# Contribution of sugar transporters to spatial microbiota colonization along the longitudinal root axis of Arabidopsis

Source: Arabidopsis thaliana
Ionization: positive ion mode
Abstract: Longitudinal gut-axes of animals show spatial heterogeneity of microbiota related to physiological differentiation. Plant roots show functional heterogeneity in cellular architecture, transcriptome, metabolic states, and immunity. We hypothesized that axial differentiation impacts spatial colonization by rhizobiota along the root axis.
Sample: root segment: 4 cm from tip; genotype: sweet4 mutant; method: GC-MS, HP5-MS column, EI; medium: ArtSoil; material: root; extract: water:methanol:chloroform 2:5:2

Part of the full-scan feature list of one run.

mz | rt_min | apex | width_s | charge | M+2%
173.1 | 11.81 | 1.9e3 | 1 | - | -
187.0 | 11.81 | 1.8e3 | 2 | - | -
153.0 | 11.82 | 3.2e3 | 2 | - | -
272.1 | 11.82 | 1.8e3 | 2 | - | -
85.0 | 11.88 | 2.4e3 | 3 | - | -
244.1 | 11.92 | 2.2e3 | 2 | - | -
143.0 | 11.92 | 3.9e3 | 3 | - | -
128.0 | 11.92 | 3.4e3 | 2 | - | -
186.0 | 11.92 | 2.4e3 | 2 | - | -
116.0 | 11.93 | 1.4e4 | 2 | - | -
118.0 | 11.93 | 5.3e3 | 3 | - | -
141.0 | 11.93 | 2.5e3 | 2 | - | -
261.1 | 11.93 | 2.3e3 | 2 | - | -
144.0 | 11.93 | 2.0e3 | 2 | - | -
189.0 | 11.93 | 2.0e3 | 2 | - | -
145.0 | 11.93 | 1.8e3 | 5 | - | -
231.1 | 11.93 | 4.7e3 | 2 | - | -
157.0 | 11.93 | 3.8e3 | 2 | - | -
221.0 | 11.93 | 2.9e3 | 2 | - | -
393.2 | 11.93 | 2.4e3 | 2 | 1 | 21
233.1 | 11.93 | 2.3e3 | 2 | - | -
333.1 | 11.93 | 1.8e3 | 2 | 1 | -
291.1 | 11.93 | 1.8e3 | 2 | - | -
234.1 | 11.93 | 1.4e4 | 2 | 1 | 11
191.0 | 11.93 | 6.1e3 | 2 | 1 | 18
277.1 | 11.93 | 1.7e3 | 2 | 1 | -
71.1 | 11.94 | 4.3e3 | 3 | - | -
305.1 | 11.94 | 1.9e3 | 2 | - | -
218.1 | 11.95 | 4.1e3 | 3 | - | -
219.0 | 11.95 | 2.0e3 | 2 | - | -
299.0 | 11.96 | 1.8e3 | 4 | - | -
129.0 | 11.98 | 4.7e3 | 7 | - | -
253.0 | 11.98 | 1.9e3 | 5 | - | -
155.1 | 11.98 | 2.7e3 | 4 | - | -
301.1 | 11.98 | 2.6e3 | 2 | 1 | 21
154.0 | 11.98 | 1.8e3 | 2 | - | -
211.0 | 11.99 | 1.4e4 | 4 | 1 | 11
217.1 | 11.99 | 8.8e3 | 3 | - | -
227.1 | 11.99 | 6.8e3 | 2 | 1 | -
344.1 | 11.99 | 3.8e3 | 2 | - | -
